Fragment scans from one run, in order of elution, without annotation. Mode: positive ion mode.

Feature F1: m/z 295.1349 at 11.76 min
+++, 50-100% | 116.9684 / 195.0356 / 237.0827
+, 0-10% | 114.9530 / 134.9782 / 152.9888 / 295.1379

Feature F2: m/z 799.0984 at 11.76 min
+++, 50-100% | 217.0171 / 411.0443
++, 10-50% | 605.0738 / 799.0883
+, 0-10% | 385.3407 / 393.0354 / 409.7231 / 410.9095 / 552.4980 / 587.0627 / 587.0904 / 605.1143 / 725.6829 / 738.9142

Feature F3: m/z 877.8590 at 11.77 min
+++, 50-100% | 577.5167 / 578.5176 / 604.5349
++, 10-50% | 603.5295
+, 0-10% | 265.2536 / 575.4982 / 576.5046 / 576.6569 / 579.5270 / 580.5347 / 602.5204 / 605.5365 / 606.5460 / 860.7828 / 874.9812

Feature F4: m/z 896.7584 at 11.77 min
+++, 50-100% | 896.7534
++, 10-50% | 599.4975 / 879.7419
+, 0-10% | 207.9964 / 313.2695 / 488.4426 / 575.4902 / 579.5285 / 597.4818 / 599.5246 / 599.5386 / 600.0220 / 601.5052 / 601.5150 / 623.5054 / 689.6340 / 711.6147 / 822.7726 / 822.8212 / 823.7930 / 823.8254 / 835.4045 / 836.5981 / 876.4789 / 879.6699 / 879.7119

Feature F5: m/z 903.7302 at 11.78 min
+++, 50-100% | 604.5322 / 903.7328
++, 10-50% | 602.5173 / 603.5309
+, 0-10% | 263.2354 / 265.2485 / 339.2887 / 599.4984 / 601.5112 / 605.4774 / 605.5392 / 606.5499 / 606.5823 / 621.4839 / 623.4934 / 630.5621 / 845.6664 / 868.7629 / 886.7830

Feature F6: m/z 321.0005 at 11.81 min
+++, 50-100% | 238.9989
++, 10-50% | 260.9844 / 321.0020
+, 0-10% | 152.8885 / 200.9674 / 239.0346 / 242.9675 / 262.9770

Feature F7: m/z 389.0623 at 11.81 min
+++, 50-100% | 195.0358
++, 10-50% | 116.9687 / 371.0528
+, 0-10% | 114.9511 / 134.9791 / 152.9899 / 220.9697 / 263.0189 / 329.0085 / 345.0222 / 389.0613

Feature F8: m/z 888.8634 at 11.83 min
+++, 50-100% | 589.5880 / 888.8641
++, 10-50% | 587.5651 / 589.5159 / 591.5308 / 591.6064 / 601.5132 / 603.5318 / 703.6578
+, 0-10% | 59.0638 / 561.5618 / 563.5192 / 563.5708 / 575.5104 / 587.5899 / 591.5586 / 603.6102 / 605.5393 / 615.5641 / 615.6005 / 617.6170 / 741.4685 / 801.5278 / 801.5587 / 871.7504 / 871.8190 / 871.9300 / 885.9634

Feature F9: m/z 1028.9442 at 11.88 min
+++, 50-100% | 1028.9473
++, 10-50% | 729.6718 / 731.6885
+, 0-10% | 195.0358 / 547.4700 / 575.4952 / 589.5294 / 601.5139 / 603.5333 / 629.5519 / 657.5795 / 673.6072 / 701.6365 / 703.6669 / 727.6539 / 743.6876 / 755.6892 / 757.6983 / 757.7271 / 769.7119 / 1010.9931 / 1011.0265 / 1011.9296

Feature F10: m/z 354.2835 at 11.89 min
+++, 50-100% | 354.2821
++, 10-50% | 103.0776 / 104.9910 / 175.1359 / 186.9943 / 189.9740 / 224.9738 / 268.9985 / 269.2470 / 271.9958
+, 0-10% | 59.0536 / 59.0639 / 89.0737 / 107.9688 / 118.1281 / 148.8874 / 190.0003

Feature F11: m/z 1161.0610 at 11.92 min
+++, 50-100% | 1161.0603
++, 10-50% | 577.5137 / 605.5456 / 859.7715 / 887.7975
+, 0-10% | 575.5035 / 577.5409 / 579.5330 / 603.5278 / 607.5671 / 631.5642 / 633.5864 / 859.7258 / 861.7847 / 879.7247 / 882.8842 / 909.8771 / 909.9195 / 966.0198 / 966.9568 / 978.8531 / 996.8903 / 996.9102 / 1022.7750 / 1082.7888 / 1143.9694 / 1144.0076 / 1144.0410

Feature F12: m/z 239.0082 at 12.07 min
+++, 50-100% | 116.9695 / 180.9793 / 197.0389
++, 10-50% | 59.0536 / 59.0620 / 88.9355 / 105.0353 / 117.9724 / 122.9815 / 134.9797 / 152.8918 / 163.0753 / 196.0398 / 197.0524
+, 0-10% | 80.9501 / 106.9871 / 118.9748 / 133.0951 / 138.0021 / 148.9897 / 157.0805 / 179.0284 / 195.0337 / 195.0485 / 221.1334 / 222.8956 / 227.1732

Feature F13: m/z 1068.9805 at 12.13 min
+++, 50-100% | 1068.9813
++, 10-50% | 601.5158 / 769.7025 / 771.7175
+, 0-10% | 573.4843 / 575.5032 / 795.7192 / 797.7316 / 906.7599 / 1051.9539 / 1065.5598

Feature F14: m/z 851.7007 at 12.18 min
+++, 50-100% | 851.7023
++, 10-50% | 551.4996 / 552.5031 / 577.5148 / 578.5186
+, 0-10% | 549.4774 / 550.4866 / 571.4677 / 575.4927 / 576.4985 / 579.5231 / 580.5358 / 595.4655 / 597.4869 / 791.4476 / 800.6292 / 816.6645 / 818.6284 / 834.6727 / 834.7466

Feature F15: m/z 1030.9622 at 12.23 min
+++, 50-100% | 1030.9651
++, 10-50% | 603.5302 / 731.6862
+, 0-10% | 549.4864 / 575.4998 / 577.5124 / 617.5433 / 631.5632 / 659.5955 / 703.6520 / 717.6740 / 729.6710 / 733.7030 / 745.7013 / 757.7014 / 759.7166 / 771.7181 / 785.7308 / 935.5410 / 953.5623 / 1013.9442

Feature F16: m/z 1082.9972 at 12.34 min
+++, 50-100% | 1082.9960
++, 10-50% | 601.5129 / 783.7153 / 785.7349
+, 0-10% | 195.0353 / 573.4808 / 587.4938 / 787.7556 / 797.7335 / 811.7485 / 882.7443 / 1022.5632 / 1065.9670

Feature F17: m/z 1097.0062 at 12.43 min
+++, 50-100% | 1097.0120
++, 10-50% | 601.5146 / 797.7331 / 799.7482
+, 0-10% | 575.5059 / 603.5290 / 823.7587 / 825.7711 / 1079.9929

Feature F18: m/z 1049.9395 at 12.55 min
+++, 50-100% | 1049.9321
++, 10-50% | 855.7343
+, 0-10% | 195.0364 / 217.0167 / 854.7205 / 855.8401 / 989.7469

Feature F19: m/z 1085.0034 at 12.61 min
+++, 50-100% | 1085.0089
++, 10-50% | 603.5295 / 785.7313
+, 0-10% | 575.4998 / 589.5208 / 783.7114 / 787.7480 / 799.7474 / 811.7484 / 813.7599 / 1067.9827

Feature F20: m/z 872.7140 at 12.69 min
+++, 50-100% | 575.5002
++, 10-50% | 573.4841 / 599.5002 / 601.5150 / 687.6234 / 855.7366
+, 0-10% | 184.0730 / 263.2370 / 577.5134 / 603.5289

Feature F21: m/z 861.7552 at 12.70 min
+++, 50-100% | 861.7676
++, 10-50% | 676.6353
+, 0-10% | 59.0625 / 195.0356 / 237.0852 / 561.4688 / 561.4927 / 562.4898 / 563.4985 / 564.4977 / 564.5385 / 575.5069 / 576.5087 / 587.4974 / 588.4796 / 588.5099 / 589.5140 / 590.5125 / 601.5250 / 602.5140 / 653.8389 / 675.6268 / 676.6104 / 689.5143 / 744.3123 / 783.5489 / 794.4067 / 844.7299

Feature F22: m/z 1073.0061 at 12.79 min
+++, 50-100% | 1073.0100
++, 10-50% | 577.5150 / 773.7294 / 799.7487
+, 0-10% | 549.4836 / 603.5305 / 605.5506 / 687.6254 / 745.6993 / 771.7184 / 801.7631 / 827.7798 / 878.7226 / 908.7702 / 1055.9918

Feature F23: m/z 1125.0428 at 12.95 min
+++, 50-100% | 1125.0406
++, 10-50% | 601.5150 / 825.7629 / 827.7780
+, 0-10% | 853.7889 / 1090.0111 / 1108.0155 / 1121.4170

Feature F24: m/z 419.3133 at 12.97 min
+++, 50-100% | 149.0226 / 314.9846 / 358.9503
++, 10-50% | 71.0871 / 85.1021 / 104.9932 / 116.9686 / 128.9533 / 186.9966 / 195.0358 / 217.0156 / 225.1068 / 232.9720 / 239.0000 / 254.9817 / 268.9969 / 275.1642 / 293.1804 / 299.0094 / 316.9662 / 332.9936 / 336.9757 / 337.1162 / 338.9695 / 359.0156 / 374.9858 / 384.3328 / 402.3232

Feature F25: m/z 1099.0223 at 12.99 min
+++, 50-100% | 1099.0271
++, 10-50% | 601.5153 / 799.7485 / 801.7640
+, 0-10% | 575.5000 / 603.5317 / 825.7573 / 827.7822 / 904.7334 / 1082.0011

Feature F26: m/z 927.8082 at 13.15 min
+++, 50-100% | 927.8123
++, 10-50% | 867.5563
+, 0-10% | 59.0630 / 69.0482 / 600.4987 / 601.5194 / 602.5147 / 628.5238 / 628.5433 / 630.5602 / 865.5552 / 867.6180 / 910.7831

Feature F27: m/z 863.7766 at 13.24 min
+++, 50-100% | 863.7718
++, 10-50% | 564.5037 / 589.5063
+, 0-10% | 59.0624 / 59.0680 / 566.5215 / 575.5046 / 576.4930 / 578.5127 / 590.5165 / 590.5372 / 604.5310 / 678.6320 / 700.6912 / 723.7979 / 744.6120 / 744.6255 / 776.5045 / 776.5222 / 778.6335 / 781.5011 / 803.4753 / 803.5273 / 803.5613 / 805.6230 / 846.7147

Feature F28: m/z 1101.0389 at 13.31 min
+++, 50-100% | 1101.0422
++, 10-50% | 577.5154 / 801.7637 / 827.7786
+, 0-10% | 603.5341 / 605.5465 / 799.7482 / 906.7563 / 1084.0225

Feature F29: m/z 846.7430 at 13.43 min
+++, 50-100% | 661.6066 / 846.7469
++, 10-50% | 547.4695 / 549.4823 / 573.4832 / 575.4989
+, 0-10% | 184.0698 / 265.2483 / 352.2937 / 397.3549 / 577.5164 / 601.5073 / 601.5190 / 603.5296 / 622.7870 / 788.6133 / 788.6642 / 829.7066 / 843.8872

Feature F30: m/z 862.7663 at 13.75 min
+++, 50-100% | 862.7725
++, 10-50% | 563.4983 / 589.5168 / 775.5118
+, 0-10% | 59.0620 / 565.5107 / 575.5019 / 577.5211 / 591.5300 / 603.5245 / 677.6317 / 743.6177 / 845.7219 / 845.7357

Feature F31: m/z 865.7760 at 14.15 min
+++, 50-100% | 805.5923 / 865.7791
++, 10-50% | 787.5789
+, 0-10% | 59.0631 / 339.2805 / 564.5143 / 565.5173 / 566.5287 / 577.5064 / 578.5057 / 578.5294 / 680.5577 / 688.4743 / 745.4765 / 761.4446 / 783.5497 / 783.5793 / 783.6098 / 803.5069 / 805.4944 / 807.4001

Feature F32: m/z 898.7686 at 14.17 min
+++, 50-100% | 898.7786
++, 10-50% | 599.4987 / 601.5123
+, 0-10% | 184.0730 / 263.2394 / 337.2695 / 339.2922 / 525.4635 / 527.4858 / 597.4847 / 601.5658 / 603.5318 / 625.5242 / 691.6222 / 713.6489 / 791.5521 / 811.5603 / 881.7416 / 881.7715

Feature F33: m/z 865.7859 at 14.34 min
+++, 50-100% | 805.5893 / 865.7858
++, 10-50% | 787.5770
+, 0-10% | 59.0636 / 566.5093 / 592.5425 / 680.5605 / 783.5433 / 783.5679 / 783.5950 / 787.6111

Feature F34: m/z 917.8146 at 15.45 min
+++, 50-100% | 917.8207
++, 10-50% | 59.0632
+, 0-10% | 604.5461 / 612.8779 / 618.5626 / 619.5493 / 663.4327 / 722.5089 / 830.5624 / 830.5872 / 840.4824 / 854.4922 / 857.5085 / 914.8531

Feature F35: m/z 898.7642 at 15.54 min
+++, 50-100% | 599.5004 / 601.5130
++, 10-50% | 713.6521 / 881.7545
+, 0-10% | 207.9972 / 603.5282 / 603.5569 / 713.6171 / 863.7361

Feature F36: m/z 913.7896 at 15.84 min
+++, 50-100% | 913.7890
+, 0-10% | 59.0633 / 826.5188 / 826.5510

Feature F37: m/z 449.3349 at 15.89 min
+++, 50-100% | 59.0634 / 449.3370
++, 10-50% | 116.9688 / 195.0349 / 196.0393 / 197.0415 / 239.0015 / 253.0876 / 254.0875 / 255.0915 / 284.9689 / 318.9846 / 361.0293 / 366.9622 / 388.9428 / 388.9879 / 389.0398
+, 0-10% | 128.9565 / 217.0155 / 221.0062 / 255.0004 / 255.1156 / 255.1918 / 266.9492 / 278.9853 / 373.0580 / 391.0649 / 405.0430

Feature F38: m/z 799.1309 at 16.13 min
+++, 50-100% | 217.0180 / 411.0461
++, 10-50% | 605.0736
+, 0-10% | 393.0337 / 587.0612

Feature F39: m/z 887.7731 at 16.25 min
+++, 50-100% | 887.7683
++, 10-50% | 59.0632 / 693.5533
+, 0-10% | 411.0474 / 479.5341 / 627.5437 / 768.4123 / 829.6946

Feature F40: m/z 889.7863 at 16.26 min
+++, 50-100% | 889.7930
+, 0-10% | 59.0625 / 601.5190 / 704.6622 / 886.9415

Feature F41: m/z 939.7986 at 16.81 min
+++, 50-100% | 939.8069
+, 0-10% | 59.0634 / 857.7306

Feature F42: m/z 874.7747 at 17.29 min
+++, 50-100% | 689.6404 / 874.7794
++, 10-50% | 575.5008 / 577.5169 / 601.5151
+, 0-10% | 263.2403 / 265.2505 / 339.2902 / 425.4014 / 573.4800 / 574.4868 / 576.3818 / 602.5240 / 603.5314 / 688.6338 / 690.4005 / 814.4329 / 816.6312 / 857.7676 / 871.9633

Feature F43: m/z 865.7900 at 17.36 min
+++, 50-100% | 865.7897
++, 10-50% | 805.5944
+, 0-10% | 59.0633 / 680.5570 / 783.5510 / 783.5925 / 787.5773 / 787.6115

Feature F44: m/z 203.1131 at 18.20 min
+++, 50-100% | 82.9992 / 101.0090
++, 10-50% | 111.0054 / 119.0183 / 143.0187 / 143.0550 / 161.0687 / 203.1127
+, 0-10% | 98.9740 / 101.9509 / 123.0797 / 125.0233 / 128.9533 / 141.0695 / 142.0333 / 142.9717 / 143.8937 / 144.0566 / 155.0775 / 161.0263 / 161.0390 / 161.9740 / 162.0372 / 168.1069 / 170.0998 / 173.1109 / 185.1286 / 186.0582

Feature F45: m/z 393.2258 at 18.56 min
+++, 50-100% | 149.0244 / 376.2562
++, 10-50% | 216.9505 / 271.9387 / 272.9427 / 332.9359 / 332.9575 / 374.9379
+, 0-10% | 59.0661 / 98.9763 / 128.9571 / 167.0349 / 195.0277 / 195.0379 / 244.9331 / 290.9242 / 332.9182 / 332.9705 / 333.1273 / 350.8869 / 374.9766

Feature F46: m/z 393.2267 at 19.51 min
+++, 50-100% | 149.0242 / 376.2582
++, 10-50% | 167.0350 / 195.0357 / 216.9507 / 244.9475 / 271.9398 / 272.9388 / 289.9507 / 290.9194 / 290.9510 / 292.1968 / 293.1825 / 302.1868 / 332.9586 / 374.9329
+, 0-10% | 71.0898 / 200.9858 / 209.1275 / 229.9313 / 244.9839 / 248.8504 / 271.0062 / 274.9308 / 275.1669 / 289.1060 / 332.9376 / 333.0061

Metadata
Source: Mus musculus
This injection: method: positive ion mode; genotype: db/db diabetic; material: Sciatic Nerve; health: diabetic
Study: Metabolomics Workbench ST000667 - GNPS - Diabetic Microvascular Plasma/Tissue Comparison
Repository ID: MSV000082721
